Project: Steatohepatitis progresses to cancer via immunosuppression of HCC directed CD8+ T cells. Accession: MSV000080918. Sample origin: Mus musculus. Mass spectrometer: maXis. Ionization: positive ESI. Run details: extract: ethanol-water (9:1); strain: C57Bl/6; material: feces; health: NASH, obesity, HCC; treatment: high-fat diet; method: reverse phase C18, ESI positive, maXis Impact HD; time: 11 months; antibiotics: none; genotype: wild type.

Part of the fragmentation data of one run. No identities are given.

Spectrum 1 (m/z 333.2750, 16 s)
Peak m/z = 185.9590, 333.2715, 112.8975, 195.9739, 331.2562, 175.1190, 207.0470, 201.9324, 266.8424, 267.9678, 138.9695, 152.0234, 248.8666, 191.0422, 264.8510, 331.2076, 196.8811, 185.9041
I = 999, 664, 550, 252, 242, 159, 159, 145, 142, 142, 128, 121, 118, 114, 111, 111, 107, 104

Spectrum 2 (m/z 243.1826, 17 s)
Peak m/z = 104.1066, 203.0542, 243.1817, 174.9367, 105.1116, 106.9462, 226.0674
I = 999, 112, 81, 61, 52, 26, 22

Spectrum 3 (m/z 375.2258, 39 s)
Peak m/z = 375.2265, 201.1230, 147.1118, 132.1000, 130.0841, 129.1011, 86.0975, 156.1019, 260.1982, 175.1205, 84.0836, 143.1167, 158.0880, 130.1057, 244.1660, 173.0986, 183.0865, 302.7373
I = 999, 446, 226, 170, 148, 122, 93, 66, 60, 51, 48, 45, 43, 42, 41, 40, 39, 37

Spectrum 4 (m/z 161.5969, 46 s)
Peak m/z = 120.0819, 116.0680, 130.0974, 116.9856, 158.0922, 121.0703, 132.0739, 84.0818, 138.0686, 88.0385, 120.0210, 134.9839, 146.9712, 157.1302, 133.0310, 103.0358, 138.9892, 153.0833
I = 999, 120, 120, 108, 92, 77, 77, 72, 72, 70, 70, 68, 59, 59, 54, 52, 52, 52

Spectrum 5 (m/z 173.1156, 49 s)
Peak m/z = 143.1167, 86.0954, 132.9551, 173.1166, 84.9612, 150.9694, 155.9733, 109.9878, 116.0675, 112.0472, 125.9802, 113.9645, 100.0709, 130.0948, 139.0184, 144.1252, 157.1083, 149.9779
I = 999, 760, 636, 577, 552, 502, 432, 288, 253, 219, 189, 184, 164, 164, 144, 139, 139, 134

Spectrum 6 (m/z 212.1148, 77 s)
Peak m/z = 212.1176, 120.0818, 203.1103, 147.1125, 135.8569, 84.0849, 121.0836, 144.0024, 130.0410, 182.9842, 195.1174, 111.0906, 85.0660, 144.0764, 188.9260, 148.9686, 171.9894, 195.1478
I = 999, 929, 555, 222, 200, 185, 181, 159, 115, 111, 111, 104, 100, 100, 100, 96, 96, 96

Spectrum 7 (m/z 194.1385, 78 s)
Peak m/z = 86.0981, 194.1388, 175.1148, 135.0469, 158.0926, 89.0590, 153.9797, 164.9811, 148.9882, 176.1186, 183.1257, 112.0912, 126.0996, 147.1190, 130.1039, 134.9966, 167.8425, 182.9977
I = 999, 814, 628, 257, 257, 247, 238, 185, 166, 166, 157, 152, 143, 143, 133, 133, 133, 133

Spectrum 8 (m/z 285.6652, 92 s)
Peak m/z = 131.0812, 159.0755, 153.0394, 244.1645, 207.1318, 147.1123, 257.2472, 187.1066, 129.1014, 169.0966, 242.1493, 141.1009, 245.1661, 130.0863, 84.0826, 132.0849, 160.0811, 226.1586
I = 999, 777, 646, 494, 241, 192, 143, 126, 121, 90, 90, 88, 84, 81, 80, 74, 59, 51

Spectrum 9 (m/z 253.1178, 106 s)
Peak m/z = 253.1154, 166.0864, 120.0813, 86.0971, 207.1114, 129.1024, 84.0810, 88.0395, 175.1196, 235.1079, 84.0443, 147.1121, 209.1383, 156.0784, 167.0868, 244.1661, 246.1577, 130.0855
I = 999, 622, 444, 299, 181, 148, 142, 119, 114, 102, 102, 87, 77, 69, 67, 61, 57, 55

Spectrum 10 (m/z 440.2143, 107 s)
Peak m/z = 355.1612, 355.6624, 440.2157, 171.1118, 143.1176, 217.1172, 110.0711, 438.2049, 438.7139, 437.7400, 284.1596, 356.1627, 267.1081, 86.0968, 136.0736, 396.1489, 390.6780, 239.1132
I = 999, 312, 302, 218, 170, 141, 106, 95, 94, 88, 82, 81, 62, 57, 55, 51, 51, 49

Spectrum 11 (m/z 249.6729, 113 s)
Peak m/z = 86.0969, 199.1793, 175.1178, 227.1740, 200.1820, 158.0915, 176.1194, 228.1783, 140.0801, 87.1021, 112.0859, 115.0867, 130.0965, 185.1046, 116.0699, 230.1484, 212.1383
I = 999, 807, 429, 228, 98, 70, 62, 51, 43, 39, 37, 37, 36, 35, 32, 27, 25

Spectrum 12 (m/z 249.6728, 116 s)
Peak m/z = 86.0967, 199.1794, 175.1184, 227.1751, 158.0930, 200.1797, 129.1036, 120.0822, 232.0966, 147.1127, 116.0691, 228.1784, 231.1119, 148.0949, 248.0992, 176.1212, 84.0810, 213.1217
I = 999, 695, 476, 222, 129, 102, 63, 62, 54, 52, 43, 43, 43, 40, 36, 36, 34, 33

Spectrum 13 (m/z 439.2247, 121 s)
Peak m/z = 354.1716, 354.6729, 439.2244, 171.1117, 143.1167, 215.1381, 355.1740, 389.6907, 110.0711, 227.1013, 267.1078, 390.1907, 356.1443, 199.1055, 396.1511, 172.1151, 437.2386
I = 999, 337, 322, 228, 134, 101, 71, 59, 53, 36, 32, 29, 28, 26, 25, 25, 23

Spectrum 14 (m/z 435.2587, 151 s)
Peak m/z = 329.1821, 213.1585, 185.1643, 86.0969, 329.6843, 435.2531, 433.2592, 433.7354, 199.1058, 221.0927, 136.0747, 227.1021, 201.1243, 204.1336, 186.1662, 120.0790, 129.1013, 318.1762
I = 999, 879, 701, 580, 284, 215, 213, 204, 202, 176, 163, 156, 154, 134, 107, 101, 101, 100

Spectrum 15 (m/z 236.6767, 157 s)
Peak m/z = 129.1005, 84.0827, 86.0980, 120.0810, 136.0904, 226.2778, 116.0658, 153.1518, 161.0093, 130.1076, 216.1389, 159.0885, 205.1553, 179.1538, 195.0152, 212.9741, 163.0892, 166.0826
I = 999, 804, 798, 460, 285, 285, 266, 253, 227, 221, 214, 208, 208, 182, 182, 182, 175, 175

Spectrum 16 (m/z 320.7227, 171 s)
Peak m/z = 143.1167, 86.0970, 171.1122, 164.0698, 147.1128, 182.0785, 136.0757, 211.1436, 260.1965, 124.0775, 144.1204, 236.1773, 319.1838, 132.1005, 187.1430, 199.1770, 129.1017, 142.1241
I = 999, 656, 500, 403, 389, 368, 188, 162, 150, 141, 137, 131, 131, 126, 110, 97, 94, 89

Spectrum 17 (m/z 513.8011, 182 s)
Peak m/z = 215.1382, 513.8049, 442.2776, 512.2686, 86.0975, 171.1113, 120.0789, 143.1170, 229.1532, 286.1408, 235.1127, 398.2395, 227.1735, 199.1794, 201.1205, 486.2560, 285.1500, 197.1294
I = 999, 768, 663, 600, 491, 440, 410, 382, 351, 322, 288, 274, 230, 202, 201, 195, 185, 184

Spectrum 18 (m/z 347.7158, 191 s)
Peak m/z = 86.0978, 132.1014, 251.1490, 120.0791, 223.1523, 203.1411, 282.1638, 110.0686, 178.1411, 147.0448, 261.1532, 199.1456, 332.1818, 129.0646, 344.0863, 147.1112, 165.1270, 328.2812
I = 999, 519, 441, 249, 243, 230, 151, 147, 138, 104, 104, 100, 98, 96, 96, 92, 92, 92

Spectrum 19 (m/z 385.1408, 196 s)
Peak m/z = 180.1007, 303.1689, 116.0703, 124.0755, 304.1712, 86.0938, 181.1024, 273.1192, 110.0700, 229.1498, 213.1624, 228.1332, 301.1525, 383.2467, 212.0397, 383.2030, 120.0792, 143.1175
I = 999, 744, 209, 188, 140, 114, 82, 66, 54, 39, 36, 36, 35, 35, 34, 34, 33, 33

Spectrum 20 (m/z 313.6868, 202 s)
Peak m/z = 251.1503, 313.6846, 86.0971, 132.0971, 110.0688, 121.0815, 234.1203, 120.0793, 306.2990, 312.1425, 138.0630, 170.0531, 88.1079, 211.1286, 252.1531, 286.0974, 229.1565, 283.1401
I = 999, 958, 828, 502, 467, 443, 372, 325, 307, 290, 284, 278, 260, 248, 242, 242, 236, 236

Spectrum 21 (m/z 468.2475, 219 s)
Peak m/z = 344.1714, 468.2500, 86.0967, 343.1693, 285.1568, 120.0793, 345.1772, 211.1204, 212.1271, 110.0693, 129.1016, 286.1559, 466.2423, 283.1400, 464.2464, 187.1056, 225.1000, 225.1372
I = 999, 844, 457, 308, 300, 223, 195, 128, 128, 103, 96, 93, 91, 90, 87, 81, 79, 79

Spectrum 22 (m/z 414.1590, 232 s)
Peak m/z = 122.0263, 293.1375, 275.1295, 254.1209, 240.1266, 299.1415, 120.0798, 86.0974, 203.0946, 239.1684, 261.1262, 394.2235, 395.1212, 270.1255, 340.2152, 275.2049, 195.0916, 284.1396
I = 999, 776, 451, 413, 405, 350, 333, 308, 253, 232, 232, 228, 207, 202, 202, 198, 194, 185

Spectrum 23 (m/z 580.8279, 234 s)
Peak m/z = 129.1017, 86.0966, 579.3080, 136.0776, 120.0796, 516.3013, 201.1220, 578.1207, 578.3289, 515.2859, 580.8314, 233.1613, 516.9772, 228.1351, 577.2939, 578.7307, 578.5354, 159.1093
I = 999, 920, 746, 549, 485, 478, 457, 371, 350, 346, 346, 307, 303, 289, 285, 282, 275, 264

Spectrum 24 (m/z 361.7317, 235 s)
Peak m/z = 86.0968, 160.1321, 282.1679, 223.1533, 251.1468, 110.0711, 161.1345, 87.1010, 231.1702, 252.1520, 209.1045, 224.1598, 215.0583, 360.1734, 344.1578, 302.1682, 178.1306, 230.1152
I = 999, 845, 330, 269, 254, 215, 124, 114, 94, 87, 85, 85, 78, 74, 73, 62, 60, 58

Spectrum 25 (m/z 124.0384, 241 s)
Peak m/z = 124.0381, 84.9585
I = 999, 81

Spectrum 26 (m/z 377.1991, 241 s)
Peak m/z = 295.2267, 277.2133, 179.1420, 278.2212, 99.0804, 79.0558, 296.2254, 189.1160, 161.1311, 120.0865, 86.0976, 221.1338, 360.8925, 341.2122, 116.0740, 121.0821, 178.0742, 359.1952
I = 999, 852, 401, 401, 351, 321, 284, 264, 224, 194, 177, 177, 170, 164, 160, 160, 160, 154

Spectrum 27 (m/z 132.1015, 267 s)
Peak m/z = 86.0963, 132.1032, 114.0926
I = 999, 891, 85

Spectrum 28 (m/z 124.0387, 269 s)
Peak m/z = 124.0380, 99.9490
I = 999, 33

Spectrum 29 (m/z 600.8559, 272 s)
Peak m/z = 600.8555, 244.0941, 120.0813, 129.1003, 547.3276, 311.1721, 159.0789, 357.1848, 86.0972, 598.0227, 383.2487, 301.1570, 355.2580, 199.1788, 134.1067, 393.2385, 216.0967, 301.1198
I = 999, 507, 440, 416, 396, 344, 316, 312, 308, 284, 268, 264, 248, 244, 232, 232, 228, 228

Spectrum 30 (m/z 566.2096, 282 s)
Peak m/z = 543.1921, 445.2243, 427.2143, 544.1970, 525.1774, 428.2139, 446.2359, 409.2069, 463.2370, 545.1989, 526.1851, 429.2261, 86.0963, 371.2577, 464.2425, 546.1879, 564.6246, 389.1769
I = 999, 621, 447, 346, 266, 134, 126, 99, 97, 97, 90, 55, 46, 45, 36, 35, 35, 33

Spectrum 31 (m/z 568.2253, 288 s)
Peak m/z = 545.2079, 527.1979, 411.2205, 429.2286, 447.2412, 393.2100, 528.2013, 546.2094, 509.1859, 448.2435, 412.2251, 547.2068, 465.2491, 394.2138, 430.2323, 529.2067, 413.2322, 393.1631
I = 999, 655, 426, 390, 300, 230, 177, 158, 121, 103, 102, 76, 67, 63, 58, 43, 37, 33

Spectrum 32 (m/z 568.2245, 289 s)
Peak m/z = 545.2089, 527.1998, 411.2182, 429.2298, 393.2069, 447.2409, 546.2123, 547.2125, 509.1884, 528.1945, 430.2331, 412.2247, 465.2526, 491.1828, 355.2646, 394.2111, 510.1933, 545.1380
I = 999, 804, 633, 426, 382, 348, 303, 162, 150, 139, 138, 138, 109, 72, 68, 64, 60, 54

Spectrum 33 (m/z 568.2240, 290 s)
Peak m/z = 545.2103, 527.1981, 411.2206, 429.2311, 447.2420, 393.2089, 546.2122, 528.2032, 412.2202, 430.2333, 509.1895, 448.2428, 547.2104, 465.2509, 491.1772, 394.2163, 355.2605, 373.2719
I = 999, 964, 791, 596, 566, 384, 265, 237, 190, 187, 180, 140, 128, 97, 89, 77, 70, 55

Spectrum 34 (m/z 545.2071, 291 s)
Peak m/z = 545.2021, 527.2024, 373.2725, 411.2220, 355.2563, 393.2081, 451.3159, 429.2915, 412.2253, 120.0835, 428.2145, 407.1527, 410.1915, 457.2700, 172.1201, 409.1762, 451.0509, 498.2382
I = 999, 943, 651, 587, 561, 550, 438, 434, 352, 310, 240, 217, 213, 202, 195, 195, 183, 183

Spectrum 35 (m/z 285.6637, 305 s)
Peak m/z = 224.1246, 233.1286, 215.1183, 260.1464, 242.1349, 272.1538, 251.1418, 274.1579, 263.1492, 159.1181, 245.1423, 261.1477, 185.0878, 197.1097, 183.8564, 177.0891, 283.1585, 183.0933
I = 999, 768, 743, 699, 599, 558, 529, 336, 231, 118, 116, 101, 96, 96, 94, 90, 86, 83

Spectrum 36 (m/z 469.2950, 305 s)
Peak m/z = 447.2428, 465.2505, 457.7862, 419.2645, 355.2610, 410.2586, 429.2278, 446.2793, 411.2182, 428.2719, 401.2532, 448.7835, 373.2735, 466.2548, 410.7592, 419.7649, 458.7856, 458.2877
I = 999, 853, 785, 687, 646, 560, 557, 476, 440, 410, 393, 341, 338, 314, 273, 249, 248, 242

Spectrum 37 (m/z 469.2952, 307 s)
Peak m/z = 447.2435, 410.2568, 465.2538, 429.2281, 419.2577, 373.2799, 356.2652, 457.7852, 355.2575, 411.2225, 428.2676, 448.2581, 401.7480, 448.7743, 428.7647, 437.7746, 446.7816, 433.2107
I = 999, 634, 628, 565, 562, 452, 423, 400, 365, 339, 321, 292, 258, 226, 220, 217, 217, 203

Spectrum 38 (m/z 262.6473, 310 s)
Peak m/z = 233.1292, 242.1353, 261.1329, 224.1219, 215.1182, 251.1403, 224.1455, 189.0905, 222.9481, 145.0991, 227.1270, 189.0652, 210.1100, 184.1176, 198.0743, 211.1458, 129.0494, 240.1157
I = 999, 471, 440, 404, 373, 360, 240, 204, 178, 169, 160, 155, 151, 138, 133, 133, 124, 111

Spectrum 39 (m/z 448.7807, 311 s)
Peak m/z = 447.2390, 373.2740, 355.2634, 429.2288, 353.2425, 419.2672, 410.2553, 427.2609, 389.2682, 428.2819, 418.2576, 445.2277, 411.2220, 356.2644, 437.7821, 199.1450, 427.2137, 173.1324
I = 999, 436, 408, 360, 312, 308, 306, 302, 266, 249, 235, 232, 230, 224, 216, 199, 190, 184

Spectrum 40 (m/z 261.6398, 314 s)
Peak m/z = 241.1266, 250.1292, 223.1166, 214.1149, 196.0870, 200.1070, 242.0273, 172.0388, 180.1005, 173.0884, 192.1162, 232.1230, 240.1101, 221.8796, 191.1082, 259.0919, 111.1013, 135.0515
I = 999, 690, 276, 157, 141, 132, 97, 94, 94, 88, 88, 86, 80, 77, 75, 75, 72, 72

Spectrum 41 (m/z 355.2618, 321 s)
Peak m/z = 355.2613, 353.2440, 147.1175, 271.1753, 131.0823, 207.1340, 161.1297, 211.1460, 107.0894, 337.2437, 175.1480, 255.2079, 307.1718, 155.0878, 157.1045, 227.1758, 145.0995, 287.1878
I = 999, 174, 166, 149, 145, 145, 132, 132, 127, 125, 122, 120, 115, 110, 110, 110, 100, 93

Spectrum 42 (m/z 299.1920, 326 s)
Peak m/z = 299.1926, 147.0711, 110.0713, 156.0762, 202.1086, 277.1512, 189.1279, 263.2394, 217.0814, 124.0692, 205.0693, 258.0950, 157.0681, 243.1182, 261.2133, 171.0804, 283.2653, 107.0838
I = 999, 562, 417, 233, 207, 129, 116, 116, 113, 110, 107, 107, 103, 103, 103, 97, 94, 91

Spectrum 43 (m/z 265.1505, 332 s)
Peak m/z = 233.1292, 224.1247, 242.1325, 215.1199, 254.1466, 223.1138, 232.1292, 241.1219, 206.1054, 260.1451, 209.1232, 263.1928, 251.1390, 173.1377, 164.0658, 128.0779, 222.2263, 191.1035
I = 999, 830, 701, 453, 430, 245, 195, 195, 169, 165, 159, 152, 129, 122, 119, 112, 112, 109

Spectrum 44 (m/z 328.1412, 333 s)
Peak m/z = 328.1410, 298.1278, 268.1218, 239.1204, 215.1052, 238.1074, 305.1385, 208.0981, 275.2026, 173.1024, 257.2486, 299.1343, 297.1275, 212.1238, 238.0681, 257.0890, 291.2570, 298.0585
I = 999, 395, 203, 78, 72, 64, 63, 53, 52, 51, 51, 51, 48, 46, 46, 42, 42, 42

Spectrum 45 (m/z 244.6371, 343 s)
Peak m/z = 242.1344, 233.1273, 224.1239, 215.1228, 206.1161, 147.1214, 131.0872, 170.0828, 81.0706, 203.0897, 200.0991, 234.1250, 185.0446, 161.0162, 199.1099, 233.0791, 151.0628, 225.1326
I = 999, 403, 378, 77, 70, 54, 50, 49, 47, 46, 42, 38, 37, 35, 35, 34, 29, 29

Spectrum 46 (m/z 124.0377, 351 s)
Peak m/z = 124.0389, 90.9480
I = 999, 40

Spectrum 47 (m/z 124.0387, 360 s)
Peak m/z = 124.0383, 82.9393
I = 999, 30

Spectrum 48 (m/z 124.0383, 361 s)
Peak m/z = 124.0375, 80.0499
I = 999, 54

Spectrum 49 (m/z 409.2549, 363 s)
Peak m/z = 409.2570, 407.2413, 353.2419, 271.2223, 256.1755, 357.2245, 390.1623, 83.0867, 394.2655, 371.2589, 373.1872, 248.2425, 155.0873, 297.1105, 109.0681, 147.1168, 107.0846, 137.0973
I = 999, 208, 153, 122, 104, 89, 84, 76, 74, 64, 64, 61, 59, 58, 56, 54, 49, 49

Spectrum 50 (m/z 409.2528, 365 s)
Peak m/z = 409.2556, 407.2336, 389.2593, 357.2347, 371.2587, 275.2014, 407.2823, 273.1446, 129.0677, 181.1016, 355.2569, 81.0716, 87.0838, 209.1507, 389.2065, 179.1114, 191.1811, 205.0470
I = 999, 109, 63, 62, 60, 55, 50, 49, 48, 47, 41, 39, 39, 39, 39, 38, 38, 38

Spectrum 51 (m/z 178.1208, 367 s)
Peak m/z = 178.1199, 119.0443, 152.1078, 149.0048, 175.0272, 104.0541, 119.0819
I = 999, 127, 119, 111, 103, 96, 84

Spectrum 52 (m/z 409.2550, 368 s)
Peak m/z = 409.2559, 407.2408, 407.2701, 407.2041, 211.1429, 145.0991, 315.2317, 327.1274, 389.2670, 359.2184, 128.0621, 162.1078, 184.1092, 210.1882, 326.1314, 237.1215, 271.1757, 342.2759
I = 999, 166, 150, 84, 60, 57, 44, 44, 44, 43, 37, 37, 36, 36, 36, 33, 33, 33

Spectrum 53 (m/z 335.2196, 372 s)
Peak m/z = 335.2154, 333.1965, 333.2367, 110.0144, 118.0608, 302.1373, 113.9625, 201.1521, 121.0613, 151.0782, 317.2113, 136.1214, 175.0695, 236.1031, 303.1963, 81.0729, 169.0964, 177.0791
I = 999, 118, 109, 93, 89, 89, 87, 84, 78, 78, 78, 69, 69, 64, 64, 62, 62, 60

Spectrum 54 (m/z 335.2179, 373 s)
Peak m/z = 335.2178, 325.2721, 161.0998, 227.1914, 280.1516, 281.1542, 140.0683, 153.0415, 301.2415, 261.2299, 313.6732, 178.1696, 223.1437, 244.1336, 159.0349, 227.1727, 315.2188, 109.0993
I = 999, 246, 196, 162, 142, 142, 137, 125, 125, 121, 121, 117, 117, 117, 112, 112, 108, 104

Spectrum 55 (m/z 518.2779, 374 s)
Peak m/z = 495.2573, 449.2556, 431.2511, 413.2393, 467.2713, 515.2925, 499.2897, 395.2320, 450.2623, 468.2672, 262.2533, 373.2609, 515.3451, 161.1334, 496.2546, 391.2805, 516.3676, 369.2440
I = 999, 321, 279, 253, 202, 173, 134, 124, 114, 110, 104, 100, 100, 99, 99, 95, 95, 85

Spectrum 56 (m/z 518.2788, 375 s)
Peak m/z = 495.2633, 515.2952, 449.2526, 467.2672, 413.2395, 431.2485, 515.3550, 395.2223, 262.2537, 450.2554, 499.2732, 237.1475, 432.2445, 159.1145, 221.1517, 211.1571, 283.0594, 414.2362
I = 999, 482, 434, 431, 403, 311, 273, 241, 216, 184, 171, 165, 162, 149, 140, 136, 127, 127

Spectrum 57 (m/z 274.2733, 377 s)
Peak m/z = 274.2702, 224.1221, 233.1310, 265.1439, 226.2508, 271.2011, 177.0809, 213.0296, 269.1064, 139.0440, 257.1574, 244.8014, 169.0748, 190.0936, 215.1052, 223.1283, 187.1000, 243.7673
I = 999, 686, 469, 367, 333, 292, 279, 265, 251, 231, 231, 211, 204, 204, 204, 204, 190, 190

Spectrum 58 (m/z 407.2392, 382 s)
Peak m/z = 407.2375, 391.2808, 309.2573, 388.2093, 405.1361, 373.2818, 177.1117, 179.1098, 231.1791, 109.0994, 155.1021, 217.1469, 370.2682, 405.2589, 113.0911, 374.7627, 110.0732, 327.2771
I = 999, 179, 146, 110, 103, 99, 94, 94, 87, 82, 78, 73, 73, 73, 71, 71, 66, 66

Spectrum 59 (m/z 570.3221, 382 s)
Peak m/z = 162.1125, 570.3151, 163.1133, 512.2496, 511.2499, 567.3501, 119.0850, 568.3325, 279.2225, 126.1309, 409.2192, 513.2430, 91.0566, 409.2445, 556.3515, 568.3079, 226.0329, 291.3198
I = 999, 596, 88, 74, 73, 53, 48, 45, 39, 33, 33, 32, 32, 32, 29, 29, 28, 28

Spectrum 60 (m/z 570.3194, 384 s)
Peak m/z = 162.1124, 570.3263, 175.1107, 567.3859, 511.2568, 107.0820, 409.2163, 533.3768, 568.3428, 177.1284, 513.2374, 567.3372, 155.1103, 551.3988, 185.1204, 279.2214, 305.1681, 544.1642
I = 999, 383, 136, 136, 124, 119, 107, 105, 103, 94, 92, 90, 88, 86, 84, 82, 82, 82

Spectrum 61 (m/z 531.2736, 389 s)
Peak m/z = 119.0851, 531.2735, 263.1273, 133.0640, 120.0878, 397.2008, 135.0788, 411.1793, 307.1161, 118.0866, 235.1464
I = 999, 239, 122, 102, 88, 58, 25, 24, 23, 21, 21

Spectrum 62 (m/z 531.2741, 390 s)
Peak m/z = 119.0852, 531.2722, 133.0640, 263.1266, 120.0881, 397.2014, 118.0860, 411.1799, 307.1190, 111.0426, 135.0815
I = 999, 315, 130, 118, 96, 84, 43, 41, 35, 26, 24

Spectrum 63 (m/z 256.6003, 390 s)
Peak m/z = 135.0794, 254.0989, 225.0213, 224.1265, 245.0915, 239.1452, 153.0895, 187.1085, 233.1260, 173.0112, 178.0664, 179.0630, 159.1124, 219.0028, 244.0780, 246.1202, 235.0615, 121.9654
I = 999, 519, 246, 196, 188, 177, 165, 142, 142, 135, 131, 131, 123, 123, 123, 115, 111, 108

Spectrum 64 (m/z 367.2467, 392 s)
Peak m/z = 367.2437, 293.2058, 365.2252, 163.1531, 81.0684, 253.0633, 275.1991, 232.1174, 351.2450, 304.1837, 91.0660, 229.0347, 139.1144, 220.1688, 156.0455, 316.1773, 151.0339, 259.0579
I = 999, 451, 248, 212, 186, 168, 164, 159, 159, 150, 146, 146, 141, 141, 137, 133, 128, 128

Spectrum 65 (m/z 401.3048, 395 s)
Peak m/z = 383.2934, 401.3105, 384.3064, 187.1510, 213.1615, 355.2718, 186.1308, 337.2568, 129.0685, 399.2292, 119.0823, 227.1795, 131.0831, 183.1412, 255.2122, 293.2096, 300.1954, 135.1179
I = 999, 679, 594, 351, 266, 266, 235, 235, 224, 220, 216, 216, 204, 197, 193, 189, 185, 181

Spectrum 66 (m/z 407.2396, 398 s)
Peak m/z = 407.2369, 405.2547, 371.2523, 405.2134, 131.0800, 355.7257, 339.2223, 239.1741, 185.1108, 365.1917, 149.0949, 126.0675, 339.2580, 364.2647, 211.1140, 279.2324, 228.1373, 233.0650
I = 999, 108, 87, 74, 68, 63, 57, 52, 45, 45, 44, 43, 43, 41, 40, 40, 39, 39

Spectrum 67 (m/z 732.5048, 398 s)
Peak m/z = 318.2991, 319.3030, 300.2885, 282.2733, 341.2827, 136.0751, 283.2850, 407.2532, 729.3872, 141.0683, 437.1786, 270.2801, 197.1282, 689.9235, 320.3135, 732.5144, 201.1700, 652.3782
I = 999, 190, 112, 67, 33, 33, 32, 29, 28, 27, 26, 24, 22, 22, 22, 21, 20, 20

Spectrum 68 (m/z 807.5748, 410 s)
Peak m/z = 415.2825, 413.2678, 807.5801, 414.2744, 433.2932, 416.2883, 86.0966, 805.5536, 358.2747, 417.2777, 184.0736, 434.2918, 677.9758, 169.1310, 395.2711, 274.1118, 419.2719, 804.4794
I = 999, 637, 264, 217, 194, 142, 129, 121, 112, 80, 79, 79, 77, 71, 67, 63, 63, 62

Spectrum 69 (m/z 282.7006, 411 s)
Peak m/z = 81.0709, 97.1011, 135.1164, 271.1584, 119.0869, 140.0798, 165.1689, 261.1452, 163.1490, 121.0997, 192.8848, 252.1531, 256.2626, 95.0860, 240.2630, 255.1758, 227.1366, 179.0175
I = 999, 864, 833, 812, 614, 541, 541, 541, 531, 520, 437, 427, 416, 406, 396, 385, 375, 354

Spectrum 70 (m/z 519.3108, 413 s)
Peak m/z = 517.3466, 501.2979, 517.3186, 264.2651, 252.2643, 184.0722, 516.3141, 503.3167, 202.0164, 475.3031, 283.2896, 487.3492, 502.2996, 95.0874, 403.2886, 311.2527, 501.3509, 477.2432
I = 999, 991, 790, 598, 366, 302, 279, 232, 218, 186, 177, 171, 169, 166, 157, 154, 142, 139

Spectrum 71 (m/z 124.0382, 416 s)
Peak m/z = 124.0384, 124.0868, 123.0552, 123.0806, 124.1176
I = 999, 600, 464, 54, 41

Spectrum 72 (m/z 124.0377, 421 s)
Peak m/z = 124.0389, 115.9618
I = 999, 57

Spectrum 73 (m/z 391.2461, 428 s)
Peak m/z = 391.2444, 356.2741, 313.2166, 355.2796, 348.1290, 366.1464, 332.2960, 101.0431, 220.2162, 298.2715, 181.0971, 98.1055, 371.2539, 262.2234, 294.7516, 381.7051, 171.1194, 214.1195
I = 999, 13, 12, 11, 11, 11, 10, 10, 10, 9, 9, 9, 9, 8, 8, 8, 8, 8

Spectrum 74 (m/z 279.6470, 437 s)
Peak m/z = 240.0969, 184.0715, 275.1445, 277.7359, 192.9550, 259.1844, 137.1390, 174.9807, 271.1088, 96.0894, 273.1528, 205.1563, 118.9203, 172.9065, 81.0711, 154.9408, 208.9469, 112.9881
I = 999, 847, 599, 576, 552, 482, 423, 423, 400, 388, 364, 353, 329, 329, 306, 306, 306, 294
